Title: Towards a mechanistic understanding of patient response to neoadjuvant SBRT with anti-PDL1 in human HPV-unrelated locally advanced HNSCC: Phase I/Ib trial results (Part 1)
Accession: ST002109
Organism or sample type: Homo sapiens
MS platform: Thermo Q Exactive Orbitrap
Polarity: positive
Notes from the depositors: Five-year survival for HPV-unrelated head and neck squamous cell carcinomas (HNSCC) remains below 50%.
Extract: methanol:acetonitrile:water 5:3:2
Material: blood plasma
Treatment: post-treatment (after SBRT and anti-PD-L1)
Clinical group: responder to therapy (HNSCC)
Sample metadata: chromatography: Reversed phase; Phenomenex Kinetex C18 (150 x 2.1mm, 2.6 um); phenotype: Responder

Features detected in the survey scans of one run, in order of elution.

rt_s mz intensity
112 85.085 1.1e5
112 188.092 8.4e4
112 107.086 7.6e4
112 465.269 2.6e5
112 328.060 2.1e5
112 209.117 1.6e5
112 186.221 1.6e5
112 141.091 1.6e5
112 521.189 1.5e5
112 699.726 1.3e5
112 82.066 1.3e5
112 96.081 1.2e5
112 315.134 1.1e5
112 205.143 1.0e5
112 198.149 9.4e4
112 465.127 6.8e4
112 420.122 3.0e5
112 312.216 1.6e5
112 292.015 1.2e5
112 283.263 1.1e5
112 380.255 1.0e5
113 315.143 2.2e5
113 227.128 1.6e5
113 371.110 1.4e5
113 127.112 1.3e5
113 464.130 1.0e5
113 367.209 9.9e4
113 507.232 8.2e4
113 383.712 7.1e4
113 139.050 7.1e4
113 205.107 3.8e5
113 190.071 2.4e5
113 92.050 2.1e5
113 146.060 1.8e5
113 508.172 1.6e5
113 149.045 1.0e5
113 90.508 9.4e4
113 190.097 9.0e4
113 199.180 7.3e4
113 332.206 7.2e4
113 173.078 6.9e4
113 255.057 3.4e5
113 108.045 1.6e5
113 569.343 1.5e5
113 123.049 6.1e4
113 157.122 6.1e4
113 100.040 5.9e4
113 510.355 2.9e5
113 98.985 2.8e5
113 144.982 2.2e5
113 208.073 2.0e5
113 115.087 1.9e5
113 313.162 1.9e5
113 140.011 1.8e5
113 327.216 1.7e5
113 585.270 1.6e5
113 326.209 1.5e5
113 176.071 1.5e5
113 199.169 1.4e5
113 107.071 1.4e5
113 345.227 1.4e5
113 83.040 1.4e5
113 519.138 1.2e5
113 85.068 1.1e5
113 99.056 1.1e5
113 223.169 1.1e5
113 98.512 1.0e5
113 264.180 1.0e5
113 291.195 1.0e5
113 299.061 9.6e4
113 195.101 9.5e4
113 171.076 9.3e4
113 225.112 9.1e4
113 464.313 9.0e4
113 309.227 8.2e4
113 195.993 7.7e4
113 318.052 7.6e4
113 195.138 7.4e4
113 300.120 6.8e4
113 115.076 6.7e4
113 390.285 6.7e4
113 174.149 6.6e4
113 164.067 6.5e4
113 478.292 6.5e4
113 117.066 6.3e4
113 516.305 6.0e4
113 208.039 5.9e4
113 209.153 5.6e4
113 158.154 5.2e4
113 167.998 5.1e4
114 229.143 3.0e5
114 112.018 2.6e5
114 390.148 1.8e5
114 69.046 1.3e5
114 139.112 1.2e5
114 247.154 1.1e5
114 196.017 1.0e5
114 104.071 8.0e4
114 89.060 7.9e4
114 207.101 7.6e4
114 240.180 7.3e4
114 172.133 7.2e4
114 95.044 6.6e4
114 301.164 6.5e4
114 212.201 5.9e4
114 205.086 5.3e4
114 593.157 5.1e4
114 500.276 1.6e5
114 429.152 1.4e5
114 111.520 1.2e5
114 630.192 1.2e5
114 790.558 9.2e4
114 656.225 8.9e4
114 814.686 8.7e4
114 702.212 7.8e4
114 336.238 3.0e5
114 519.325 2.0e5
114 223.988 1.6e5
114 508.376 1.6e5
114 139.988 1.4e5
114 254.138 1.4e5
114 582.207 1.4e5
114 184.985 1.1e5
114 296.146 8.5e4
114 729.589 8.4e4
114 288.160 8.3e4
114 151.035 4.9e4
115 702.562 3.5e5
115 676.546 1.6e5
115 482.324 1.2e5
115 212.164 7.4e4
115 158.986 7.3e4
115 211.169 7.3e4
115 787.662 5.9e4
115 153.127 5.7e4
115 190.050 5.6e4
115 97.992 5.5e4
115 115.076 3.8e4
115 191.106 3.6e5
115 878.499 2.5e5
115 382.271 1.3e5
115 220.583 1.2e5
115 95.061 1.2e5
115 82.638 1.2e5
115 166.086 1.0e5
115 149.060 9.3e4
115 417.105 9.1e4
115 213.148 6.8e4
115 130.533 6.2e4
115 213.185 5.7e4
115 801.618 5.6e4
115 187.134 5.4e4
115 131.534 2.8e5
115 155.047 1.3e5
115 328.248 9.1e4
115 205.122 7.6e4
115 171.138 7.3e4
115 225.160 5.7e4
116 399.142 3.3e5
116 102.067 2.7e5
116 291.180 2.4e5
116 542.323 2.4e5
116 689.558 2.3e5
116 142.123 2.2e5
116 811.667 1.7e5
116 785.650 1.7e5
116 363.218 1.6e5
116 856.517 1.4e5
116 763.594 1.4e5
116 810.594 1.4e5
116 226.216 1.3e5
116 478.328 1.0e5
116 759.635 1.0e5
116 219.159 9.5e4
116 82.639 9.5e4
116 511.358 9.3e4
116 223.133 9.2e4
116 381.167 8.9e4
116 412.290 8.8e4
116 456.317 8.3e4
116 325.164 7.8e4
116 480.308 7.4e4
116 342.278 7.4e4
116 235.133 6.8e4
116 500.342 6.8e4
116 738.389 6.6e4
116 415.104 6.5e4
116 69.071 6.5e4
116 131.053 6.1e4
116 144.138 5.7e4
116 509.379 5.5e4
116 134.060 5.1e4
116 492.186 4.9e4
116 466.329 4.7e4
116 149.071 4.6e4
116 281.247 4.2e4
116 171.149 2.9e5
116 81.045 1.9e5
116 155.106 1.7e5
116 813.682 1.5e5
